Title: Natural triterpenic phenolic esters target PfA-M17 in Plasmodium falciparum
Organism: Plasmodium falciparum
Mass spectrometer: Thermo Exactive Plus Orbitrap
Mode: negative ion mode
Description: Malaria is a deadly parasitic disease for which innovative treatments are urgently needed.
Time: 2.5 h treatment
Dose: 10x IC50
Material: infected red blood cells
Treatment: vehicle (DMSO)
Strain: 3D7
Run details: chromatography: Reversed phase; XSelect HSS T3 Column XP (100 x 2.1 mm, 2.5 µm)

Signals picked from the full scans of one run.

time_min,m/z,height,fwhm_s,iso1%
2.53,130.086,6.6e7,3,0
2.53,212.089,5.2e6,9,9
2.55,130.086,6.4e7,7,7
2.66,141.016,6.9e6,13,-
2.68,141.016,6.7e6,2,-
2.74,130.086,7.2e7,4,7
2.76,180.065,8.3e6,2,13
2.76,141.016,4.7e6,4,-
2.81,130.086,6.9e7,7,-
2.83,180.065,2.0e7,7,10
2.88,141.016,6.1e6,7,-
2.94,135.030,9.8e6,2,5
2.97,135.030,1.0e7,5,5
3.03,141.016,6.5e6,3,-
3.09,141.016,7.0e6,4,-
3.13,141.016,7.3e6,6,0
3.30,141.016,7.2e6,11,5
3.37,141.016,7.0e6,5,-
3.41,141.016,6.6e6,4,-
3.53,146.045,5.2e7,3,-
3.53,128.035,4.8e6,4,4
3.56,147.048,8.2e6,4,17
3.61,146.045,1.7e8,2,5
3.63,147.048,1.2e7,3,-
3.67,146.045,2.1e8,4,6
3.67,315.079,8.3e6,17,12
3.68,128.035,1.1e7,3,5
3.71,146.045,2.1e8,7,6
3.72,128.035,1.1e7,2,5
3.74,128.035,9.7e6,8,-
3.80,147.048,5.6e6,2,-
3.83,146.045,6.8e7,5,-
3.92,146.045,2.2e7,5,-
3.94,132.029,1.1e7,3,-
3.98,132.029,2.1e7,2,6
4.09,132.029,5.8e7,6,4
4.10,137.040,7.0e6,6,-
4.11,132.029,6.3e7,5,-
4.11,229.081,6.0e6,13,10
4.12,137.040,7.0e6,4,-
4.13,132.029,6.3e7,3,0
4.18,132.029,4.9e7,4,-
4.20,132.029,4.3e7,4,-
4.28,132.029,1.6e7,2,-
4.38,141.016,4.5e6,3,-
4.43,141.016,4.8e6,4,-
4.57,141.016,5.3e6,4,-
4.64,141.016,5.2e6,8,-
4.75,141.016,5.2e6,9,-
4.87,141.016,5.1e6,10,-
5.03,141.016,5.4e6,10,-
5.08,141.016,4.8e6,3,-
5.16,141.016,4.8e6,15,-
5.47,141.016,5.3e6,4,-
5.49,141.016,4.7e6,2,-
5.56,141.016,4.8e6,4,-
5.58,195.050,5.0e6,6,-
5.63,425.078,4.3e6,17,-
5.65,141.016,4.6e6,4,-
5.69,195.050,6.9e6,9,-
5.69,141.016,5.0e6,6,-
5.84,141.016,5.0e6,5,-
5.94,141.016,5.1e6,13,-
5.94,232.974,4.2e6,74,7
6.08,164.071,2.0e7,5,0
6.10,164.071,2.0e7,5,-
6.37,247.092,7.1e6,8,10
6.69,141.016,4.4e6,14,-
6.74,141.016,4.6e6,8,-
6.83,197.807,4.4e6,3,-
6.99,445.051,4.5e6,7,12
7.01,197.807,4.9e6,13,2
7.07,200.097,9.2e6,12,0
7.08,96.969,2.4e7,2,-
7.08,132.945,7.6e6,2,-
7.12,96.969,2.8e8,2,-
7.12,87.044,4.2e6,9,-
7.13,96.969,8.8e8,2,-
7.15,194.945,5.0e8,3,-
7.15,176.935,1.3e8,3,-
7.15,132.945,6.2e7,6,-
7.15,196.949,9.0e6,3,-
7.17,96.969,1.4e9,3,0
7.17,294.926,5.8e6,5,-
7.18,134.942,2.0e7,6,-
7.20,156.990,7.1e6,4,2
7.21,96.969,1.7e9,5,0
7.22,194.945,6.7e8,5,0
7.22,292.922,2.8e8,9,0
7.22,176.935,1.8e8,5,0
7.22,390.898,6.8e7,9,1
7.22,488.874,2.0e7,9,-
7.23,132.945,6.9e7,7,-
7.23,134.943,2.3e7,2,-
7.24,586.851,8.6e6,10,-
7.25,134.942,2.4e7,3,-
7.25,87.044,4.9e6,2,-
7.28,197.807,6.1e6,6,2
7.29,132.945,7.4e7,6,-
7.31,134.943,8.5e6,3,-
7.32,202.094,4.5e6,5,-
7.34,96.969,3.5e7,3,-
7.34,132.946,1.1e7,7,-
7.37,96.969,1.4e7,3,-
7.61,256.159,2.0e7,13,13
7.64,89.024,9.4e6,2,8
7.65,89.024,1.6e7,2,5
7.69,89.024,8.7e7,3,0
7.69,200.097,7.1e6,33,9
7.69,96.969,6.5e6,3,-
7.71,96.969,7.7e6,4,-
7.71,87.045,4.6e6,4,-
7.72,89.024,4.5e7,2,0
7.72,96.969,7.6e6,2,-
7.75,128.035,6.6e7,4,0
7.77,128.035,4.9e7,4,6
7.77,141.016,7.1e6,4,-
7.82,141.016,7.9e6,2,-
7.82,87.044,4.7e6,4,-
7.83,171.005,2.3e7,9,3
7.87,96.969,1.4e7,2,-
7.87,141.016,1.0e7,4,-
7.91,96.969,1.2e7,4,-
7.95,96.969,1.1e7,3,-
7.95,87.045,4.9e6,5,-
7.97,96.969,1.2e7,6,-
8.04,141.016,1.4e7,4,-
8.06,96.969,1.0e7,3,-
8.08,96.969,9.5e6,4,-
8.11,141.016,1.4e7,5,-
8.14,96.969,7.8e6,4,-
8.18,96.969,8.2e6,45,-
8.22,141.016,1.3e7,4,-
8.25,103.040,4.2e6,11,-
8.30,87.044,5.7e6,3,-
8.38,306.075,4.2e7,6,11
8.42,141.016,1.7e7,17,-
8.46,103.040,5.0e6,3,-
8.50,87.045,5.5e6,4,-
8.55,141.016,1.8e7,7,-
8.58,103.040,5.2e6,7,-
8.66,87.045,6.2e6,7,-
8.67,103.040,4.9e6,3,-
8.69,141.016,2.0e7,6,5
8.69,103.040,5.5e6,5,-
8.73,87.044,6.1e6,5,-
8.77,87.044,5.9e6,2,-
8.81,141.016,2.0e7,11,-
8.84,87.044,6.4e6,7,-
8.86,103.040,5.7e6,9,-
8.87,87.044,6.7e6,2,-
8.89,103.040,5.4e6,7,-
8.90,87.045,5.6e6,4,-
8.97,124.983,9.1e6,2,0
8.99,124.983,9.7e6,4,0
8.99,87.045,4.7e6,4,-
9.00,146.965,1.4e7,8,-
9.01,124.983,9.4e6,5,-
9.08,103.040,5.0e6,4,-
9.09,87.045,5.7e6,4,-
9.15,141.016,1.9e7,6,0
9.15,103.039,6.6e6,9,-
9.15,87.044,6.5e6,5,5
9.18,87.044,6.1e6,4,-
9.22,141.016,1.7e7,2,-
9.31,87.044,6.0e6,4,-
9.33,103.040,6.1e6,6,-
9.39,87.045,6.0e6,5,-
9.43,662.098,7.7e6,8,22
9.48,141.016,1.5e7,4,-
9.48,103.040,6.8e6,11,-
9.48,158.118,4.2e6,22,-
9.55,214.180,1.9e7,18,13
9.72,214.180,2.2e7,11,-
9.82,214.180,2.4e7,5,-
9.93,214.180,2.4e7,4,-
10.05,214.180,2.7e7,2,-
10.09,214.180,2.6e7,2,-
10.14,214.180,2.6e7,3,-
10.18,214.180,2.9e7,3,-
10.25,214.180,3.1e7,4,-
10.27,141.016,9.2e6,4,-
10.29,214.180,3.5e7,3,-
10.35,214.180,3.6e7,5,-
10.39,215.183,4.9e6,50,-
10.40,141.016,1.0e7,4,-
10.45,214.180,3.9e7,4,-
10.49,214.180,4.3e7,2,-
10.52,214.180,4.3e7,4,-
10.56,141.016,1.0e7,4,-
10.61,141.016,9.5e6,3,-
10.77,141.016,1.1e7,15,-
10.82,214.180,5.3e7,16,13
10.86,214.180,5.4e7,4,-
10.89,141.016,1.1e7,8,-
10.92,323.027,7.6e6,7,11
10.97,214.180,5.7e7,7,13
10.97,296.183,4.8e6,73,15
10.97,276.197,4.3e6,70,-
11.09,141.016,1.2e7,16,-
11.21,218.138,4.6e6,9,-
11.28,347.038,4.4e6,6,11
11.35,214.180,2.6e7,3,-
11.41,214.180,2.3e7,7,-
11.44,141.016,1.3e7,5,-
11.44,172.097,6.4e6,20,9
11.48,141.016,1.1e7,3,-
11.50,232.118,4.3e6,17,-
11.53,233.102,2.8e7,53,11
11.53,214.180,2.0e7,3,-
11.53,141.016,1.2e7,5,-
11.58,232.118,4.4e6,43,-
11.64,214.180,1.8e7,16,14
11.65,173.081,1.3e7,37,-
11.72,317.056,8.2e6,8,9
11.75,169.047,5.4e6,16,-
11.78,158.118,4.5e6,21,-
11.88,214.180,1.8e7,7,13
11.88,172.097,8.3e6,32,-
11.88,218.138,7.4e6,50,12
11.88,158.118,4.7e6,5,-
11.88,200.165,4.3e6,15,12
11.89,169.047,1.1e7,2,-
11.97,169.047,1.6e7,4,-
12.01,141.016,6.9e6,20,-
12.06,169.047,1.7e7,5,-
12.11,169.047,1.8e7,4,7
12.15,177.076,5.6e6,23,-
12.23,158.118,5.2e6,20,-
12.26,214.180,1.8e7,20,13
12.27,261.037,4.8e6,5,7
12.33,197.078,4.9e6,45,9
12.34,169.047,1.7e7,15,-
12.50,169.047,1.6e7,5,-
12.51,169.047,1.5e7,7,-
12.54,117.019,4.2e7,6,6
12.71,214.180,2.0e7,11,-
12.79,191.091,5.0e7,18,9
12.83,214.180,2.1e7,6,-
12.89,214.180,2.1e7,5,13
12.90,158.118,4.2e6,26,-
12.94,214.180,2.1e7,5,-
12.95,244.154,5.2e6,45,13
12.95,258.206,4.2e6,21,15
13.02,228.195,2.1e7,20,14
13.02,132.029,4.5e6,2,-
13.06,175.035,5.3e7,5,6
13.06,132.029,1.1e7,6,4
13.07,173.081,5.7e6,12,-
13.13,611.141,1.8e7,6,24
13.14,305.067,9.6e6,6,23
13.23,133.013,6.2e7,3,-
13.26,133.013,1.0e8,3,0
13.27,115.003,8.5e6,6,5
13.28,133.013,1.0e8,6,0
13.29,134.017,4.4e6,7,-
13.33,147.029,1.2e7,6,5
13.37,191.091,6.4e7,4,-
13.37,169.047,7.1e6,10,-
13.38,214.180,9.6e6,15,-
13.38,288.216,5.4e6,18,17
13.38,230.175,5.2e6,9,-
13.40,192.095,6.6e6,5,-
13.42,160.024,8.6e6,9,5
13.45,191.091,8.9e7,5,9
13.46,230.175,5.5e6,7,13
13.49,161.081,5.8e6,13,8
13.51,261.071,1.0e7,5,10
13.52,232.154,1.2e7,16,-
13.56,232.154,1.3e7,4,12
13.57,565.044,9.9e6,6,17
13.59,214.180,9.3e6,4,-
13.64,145.013,1.2e7,3,6
13.66,145.013,1.1e7,6,6
13.68,228.195,4.7e6,7,-
13.69,191.091,1.9e7,2,-
13.70,214.180,1.6e7,7,-
13.70,158.118,6.2e6,26,9
13.72,174.955,9.1e7,2,-
13.72,173.081,6.3e6,34,-
13.74,174.955,4.7e8,3,-
13.79,174.955,5.5e8,7,1
13.79,350.919,2.6e8,9,3
13.79,526.881,1.0e8,8,4
13.79,156.945,4.0e7,5,1
13.79,702.845,2.8e7,7,6
13.79,790.826,5.7e6,6,13
13.79,878.807,5.6e6,6,10
13.82,174.952,5.7e6,7,-
13.87,184.984,1.6e7,5,4
13.87,360.948,7.0e6,6,5
13.89,156.945,2.7e7,5,-
13.92,214.180,8.5e6,5,14
13.93,156.945,1.8e7,2,-
13.98,173.008,3.8e7,2,-
13.99,194.926,9.3e6,5,-
14.00,272.923,1.6e7,6,1
14.00,156.945,1.5e7,3,-
14.02,174.955,2.0e8,15,-
14.02,173.009,5.8e7,5,6
14.06,155.071,1.4e7,2,8
14.06,191.091,1.4e7,2,-
14.07,191.019,5.2e6,3,-
14.08,173.081,4.7e7,3,9
14.09,111.081,5.7e6,7,7
14.10,173.081,5.0e7,9,9
14.10,191.091,1.5e7,5,-
14.10,156.945,1.3e7,7,-
14.12,155.071,1.8e7,4,-
14.12,246.060,7.8e6,6,10
14.14,191.019,8.5e7,3,-
14.14,232.154,7.4e6,7,-
14.14,214.180,5.6e6,9,-
14.15,302.232,4.2e6,10,18
14.17,191.019,8.8e7,6,7
14.17,171.066,8.9e6,8,-
14.18,344.279,5.2e6,11,-
14.21,175.096,1.6e7,3,-
14.21,214.180,6.6e6,5,-
14.25,214.180,6.4e6,2,-
14.26,175.096,1.9e7,5,9
14.27,145.086,6.1e6,4,-
14.28,191.091,7.5e6,4,-
14.28,214.180,6.3e6,5,-
14.28,298.068,5.2e6,6,10
14.31,426.020,4.4e6,6,11
14.32,232.154,1.0e7,11,-
14.33,174.956,8.7e7,25,-
14.34,145.086,3.5e7,5,-
14.36,145.086,4.6e7,7,9
14.36,214.180,6.2e6,6,-
14.40,143.034,1.3e7,3,9
14.41,111.081,7.6e6,4,-
14.41,156.102,6.6e6,7,-
14.41,156.074,6.1e6,2,-
14.42,232.154,1.7e7,6,-
14.42,143.034,1.7e7,5,7
14.45,214.180,5.0e6,16,-
14.46,155.071,1.1e8,3,0
14.46,191.019,1.0e7,14,-
14.46,156.074,9.5e6,6,4
14.46,191.091,5.9e6,9,-
14.47,232.154,2.0e7,3,-
14.47,111.081,8.9e6,5,8
14.50,173.081,7.8e6,5,-
14.51,182.987,4.4e6,6,-
14.54,232.154,2.3e7,5,12
14.56,156.102,9.6e6,22,-
14.61,172.097,4.5e6,3,-
14.66,173.081,6.0e6,6,-
14.66,172.097,5.4e6,5,9
14.69,121.029,9.6e6,3,-
14.69,191.019,6.5e6,17,-
14.69,217.070,5.2e6,3,9
14.70,191.091,4.6e6,5,-
14.73,214.180,4.3e6,15,-
14.74,121.029,1.5e7,5,8
14.78,191.091,4.3e6,7,-
14.81,159.102,2.8e7,2,-
14.81,157.086,4.8e6,3,-
14.82,232.154,1.0e7,13,-
14.83,156.102,1.3e7,3,9
14.84,157.086,6.2e6,2,-
14.85,159.102,2.2e8,3,4
14.88,174.956,4.1e7,14,-
14.89,160.105,2.0e7,7,4
14.89,319.211,6.3e6,5,18
14.90,159.102,2.3e8,7,0
14.90,388.269,5.3e6,7,26
14.91,155.071,4.1e7,6,9
14.93,288.180,2.6e7,14,16
14.93,156.102,1.2e7,3,-
14.96,157.086,5.7e7,4,9
15.01,165.018,4.4e7,4,9
15.01,121.029,4.8e6,4,8
15.05,159.102,3.0e7,3,-
15.05,157.086,1.4e7,3,-
15.07,111.081,8.0e6,3,-
15.08,145.086,1.5e7,2,-
15.11,173.081,7.2e7,7,9
15.11,111.081,1.4e7,6,8
15.11,144.066,6.0e6,4,-
15.12,174.955,3.7e7,5,-
15.13,145.086,4.0e7,6,8
15.13,144.066,6.8e6,5,7
15.15,170.081,7.2e6,2,-
15.16,156.102,6.5e6,9,-
15.18,174.955,3.7e7,3,-
15.18,170.081,1.0e7,2,9
15.18,111.081,6.4e6,3,-
15.19,145.086,2.1e7,3,-
15.19,175.096,9.2e6,2,-
15.22,173.081,2.1e7,5,-
15.23,157.086,4.2e6,4,-
15.25,174.956,3.3e7,5,-
15.26,156.102,6.3e6,5,-
15.29,274.165,5.6e6,5,14
15.33,246.170,3.5e7,4,14
15.33,187.096,5.3e6,7,10
15.37,246.170,5.2e7,2,-
